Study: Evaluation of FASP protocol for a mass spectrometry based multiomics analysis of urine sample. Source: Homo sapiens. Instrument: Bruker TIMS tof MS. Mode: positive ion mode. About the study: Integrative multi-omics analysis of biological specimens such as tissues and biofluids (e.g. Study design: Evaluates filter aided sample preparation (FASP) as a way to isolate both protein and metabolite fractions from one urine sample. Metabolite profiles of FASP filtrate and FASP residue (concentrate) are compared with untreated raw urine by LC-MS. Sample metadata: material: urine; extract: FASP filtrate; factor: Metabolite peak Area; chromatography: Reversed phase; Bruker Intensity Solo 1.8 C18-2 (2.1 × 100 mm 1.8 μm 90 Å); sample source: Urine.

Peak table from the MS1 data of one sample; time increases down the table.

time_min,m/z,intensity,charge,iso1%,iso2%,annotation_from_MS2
6.52,190.047,2.9e4,-,-,-,C10H8NO3+
6.52,276.177,1.7e4,1,15,-,
6.54,276.122,1.1e4,1,21,-,
6.55,340.098,2.3e4,1,18,-,
6.55,362.080,1.2e4,1,25,-,
6.55,304.077,9.9e3,1,19,-,
6.56,325.171,2.3e4,-,-,-,
6.56,314.166,1.6e4,1,16,4,
6.56,441.144,1.5e4,-,-,-,
6.56,258.166,1.5e4,-,-,-,
6.56,89.037,1.2e4,-,-,-,C7H5+
6.57,70.064,1.7e4,1,6,-,
6.57,143.068,1.0e4,-,-,-,
6.57,393.146,1.0e4,1,22,-,
6.58,263.135,6.0e4,1,16,2,
6.59,341.166,1.0e5,1,21,3,
6.59,525.186,1.0e4,1,29,-,
6.60,197.126,2.8e4,1,11,-,
6.63,338.082,9.4e4,1,21,-,
6.63,162.052,1.3e4,1,14,-,
6.63,144.042,1.2e4,-,-,-,
6.67,292.153,7.4e4,1,16,6,
6.69,195.085,4.3e4,1,10,-,
6.69,388.249,3.8e4,1,18,3,
6.69,316.117,3.0e4,1,21,7,
6.69,393.204,2.1e4,1,20,5,
6.70,371.222,3.1e4,1,19,-,
6.70,459.123,1.2e4,1,22,6,
6.70,377.138,1.0e4,1,22,-,
6.74,302.192,6.2e4,1,19,3,
6.77,316.207,1.6e4,1,18,-,
6.78,209.078,1.5e4,-,-,-,
6.78,347.119,1.2e4,1,19,-,
6.78,402.134,1.2e4,1,20,-,
6.81,226.104,1.0e4,1,15,-,
6.83,243.130,6.2e4,1,14,3,C11H19N2O4+
6.83,438.229,3.0e4,1,24,4,
6.83,146.058,1.0e4,-,-,-,
6.84,263.099,2.2e4,1,16,-,
6.86,260.182,3.5e4,1,15,-,
6.87,432.274,2.7e4,1,22,6,
6.87,415.248,1.4e4,1,20,-,
6.88,437.230,1.1e4,-,-,-,
6.89,332.202,2.2e4,1,20,3,
6.90,265.114,7.9e5,-,-,-,
6.93,529.222,1.3e4,1,32,-,C26H33N4O8+
6.96,319.161,1.0e5,1,19,3,
6.96,220.094,1.6e4,1,21,4,
6.96,56.049,1.3e4,-,-,-,
6.96,130.048,8.2e5,1,6,1,
6.96,248.088,2.5e5,1,15,2,
6.96,266.118,2.4e5,1,14,1,
6.96,84.043,2.2e5,1,4,-,C4H6NO+
6.96,129.064,1.4e5,-,-,-,
6.96,265.135,9.8e4,1,4,-,
6.96,136.074,9.3e4,1,9,-,
6.96,147.074,8.9e4,1,7,-,
6.96,101.070,4.6e4,1,4,-,C4H9N2O+
6.96,219.110,4.3e4,1,15,2,
6.96,91.053,3.6e4,1,9,-,C7H7+
6.96,83.059,2.8e4,-,-,-,
6.96,265.574,2.2e4,-,-,-,
6.96,102.054,1.2e4,-,-,-,
6.97,247.104,1.5e5,1,17,2,
6.97,551.203,4.3e4,1,32,8,C26H32N4NaO8+
6.99,337.171,4.8e4,1,19,-,
6.99,303.070,1.0e4,1,18,-,
6.99,287.096,2.7e5,1,16,2,
7.00,339.186,1.3e4,1,18,-,
7.05,180.063,7.0e5,1,12,1,C9H10NO3+
7.05,105.032,2.4e5,1,9,-,
7.05,50.014,3.9e4,-,-,-,
7.05,223.093,1.7e4,1,15,-,
7.05,180.441,1.0e4,-,-,-,
7.05,81.032,1.0e4,-,-,-,
7.06,202.044,1.9e5,1,11,1,
7.06,77.037,7.0e4,1,7,-,
7.06,53.038,5.5e4,1,6,-,
7.06,51.022,4.2e4,-,-,-,
7.06,243.130,2.3e4,1,9,-,C11H19N2O4+
7.06,297.084,1.7e4,1,13,7,
7.06,576.121,1.2e4,1,31,8,
7.06,53.001,1.2e4,-,-,-,
7.06,416.149,1.1e4,1,18,-,C18H26NO10+
7.06,116.069,9.8e3,-,-,-,
7.07,340.098,2.7e4,1,21,4,C15H18NO8+
7.07,476.300,1.7e4,1,28,5,
7.07,328.098,1.5e4,1,18,-,
7.09,251.135,1.1e4,1,13,-,
7.11,272.182,2.5e5,1,20,2,C14H26NO4+
7.13,319.122,3.6e4,1,17,3,
7.15,279.130,5.7e4,1,16,3,
7.15,237.120,1.2e4,1,15,-,
7.15,219.110,1.2e4,1,16,-,
7.18,344.202,2.6e4,1,20,-,
7.18,312.212,1.6e4,1,23,-,
7.19,433.231,2.8e4,1,22,5,
7.20,316.207,2.7e4,1,16,3,
7.22,252.083,2.5e4,1,14,-,C12H14NO5+
7.22,296.145,1.2e4,-,-,-,
7.23,177.052,6.6e4,1,12,-,
7.24,520.325,2.1e4,1,26,-,
7.24,243.119,1.4e4,1,14,-,
7.25,283.111,2.4e4,1,14,-,
7.26,335.155,2.0e4,1,19,-,
7.29,220.057,1.1e4,1,16,-,
7.31,304.125,1.4e5,1,22,3,
7.31,326.106,3.5e4,1,17,4,
7.31,130.063,3.0e4,1,12,-,
7.31,449.193,1.8e4,1,22,7,
7.31,286.114,1.1e4,1,24,7,
7.31,304.207,1.1e5,1,21,3,
7.32,466.219,1.1e4,1,36,9,
7.33,272.182,2.4e4,1,15,-,C14H26NO4+
7.35,261.141,1.3e4,1,18,-,
7.37,330.223,2.4e4,1,16,-,
7.38,284.182,3.2e4,1,17,2,C15H26NO4+
7.38,225.107,2.5e4,1,13,-,
7.38,267.127,1.3e4,-,-,-,C11H20N2NaO4+
7.38,564.351,1.2e4,1,27,7,
7.41,480.180,1.5e4,-,-,-,
7.42,245.146,2.1e4,1,16,4,C11H21N2O4+
7.42,360.064,1.2e4,-,-,-,
7.44,264.156,4.7e4,1,16,2,C15H22NO3+
7.44,297.140,1.5e4,1,18,10,
7.45,346.217,1.9e4,1,21,-,
7.45,332.238,1.6e4,1,24,-,
7.45,462.227,1.1e4,1,31,-,
7.48,211.141,4.1e4,-,-,-,
7.50,344.238,1.0e5,1,21,3,
7.50,272.182,5.0e4,1,16,-,C14H26NO4+
7.52,342.223,1.2e5,1,24,-,
7.52,336.139,1.7e4,1,21,4,
7.53,381.113,2.0e4,1,21,-,
7.54,229.046,1.6e4,1,16,-,
7.55,302.192,4.5e4,1,17,3,
7.57,319.122,1.1e4,1,19,-,
7.58,396.163,1.8e4,1,20,9,
7.59,61.039,3.0e4,-,-,-,
7.59,249.072,2.2e4,-,-,-,
7.59,302.119,1.0e4,1,19,-,
7.59,288.080,1.0e4,1,20,-,
7.60,297.140,2.0e4,1,15,-,C14H21N2O5+
7.63,456.235,9.8e3,1,27,-,
7.64,307.074,4.4e4,-,-,-,
7.64,266.098,2.9e4,1,15,-,
7.64,130.048,1.5e4,-,-,-,
7.64,213.052,1.1e4,1,16,-,
7.68,453.337,3.6e4,1,28,5,
7.68,403.152,1.2e4,-,-,-,
7.71,274.197,1.1e5,1,18,2,
7.74,328.207,1.3e4,1,23,-,
7.74,258.149,1.1e4,-,-,-,
7.75,203.107,1.5e4,1,14,7,
7.76,220.133,1.3e4,1,15,-,
7.79,257.146,6.7e4,-,-,-,
7.80,176.068,2.2e4,1,16,-,
7.81,241.200,1.9e4,2,40,-,
7.81,374.079,1.4e4,1,21,-,
7.81,283.125,1.6e4,1,19,-,
7.82,330.223,3.3e4,1,22,3,
7.88,186.110,1.3e4,1,14,-,
7.92,218.208,2.4e4,1,15,-,
7.92,332.238,1.4e4,1,22,-,
7.92,205.083,1.1e4,1,18,-,
7.94,285.144,1.8e4,-,-,-,
7.97,286.197,5.3e5,1,20,3,C15H28NO4+
7.97,374.248,1.8e4,1,27,-,
7.98,507.234,2.1e4,1,27,-,
7.98,227.125,1.6e4,1,14,-,
7.99,267.134,1.4e4,-,-,-,
8.01,269.146,2.0e4,-,-,-,C13H21N2O4+
8.02,316.207,1.1e4,1,15,-,
8.04,328.207,1.4e4,1,24,-,
8.10,267.119,1.2e4,1,19,-,
8.14,374.248,1.7e4,1,27,-,
8.15,271.161,3.4e4,1,16,-,
8.17,288.213,8.3e4,1,20,3,
8.19,330.223,1.1e5,1,23,3,
8.19,191.068,4.3e4,1,13,-,
8.19,298.197,1.5e4,1,29,-,
8.20,259.162,1.6e4,1,13,-,C12H23N2O4+
8.21,289.112,1.4e4,1,18,9,
8.22,267.129,2.8e4,-,-,-,
8.22,239.136,2.2e4,-,-,-,
8.22,356.238,1.5e4,1,28,-,
8.23,400.264,3.6e4,1,24,-,
8.24,701.484,1.8e4,1,34,9,
8.25,679.502,6.5e4,1,41,9,
8.25,197.078,1.1e4,1,11,-,
8.26,416.310,1.1e4,1,26,-,
8.27,402.279,1.1e4,1,26,-,
8.28,340.255,1.3e5,2,48,-,
8.28,315.118,3.7e4,1,21,4,
8.28,297.108,2.3e4,1,21,4,
8.30,312.212,5.7e4,1,20,3,
8.30,293.134,1.9e4,-,-,-,
8.30,379.206,1.4e4,-,-,-,
8.30,407.158,9.8e3,1,26,-,
8.32,308.181,6.8e4,1,19,-,
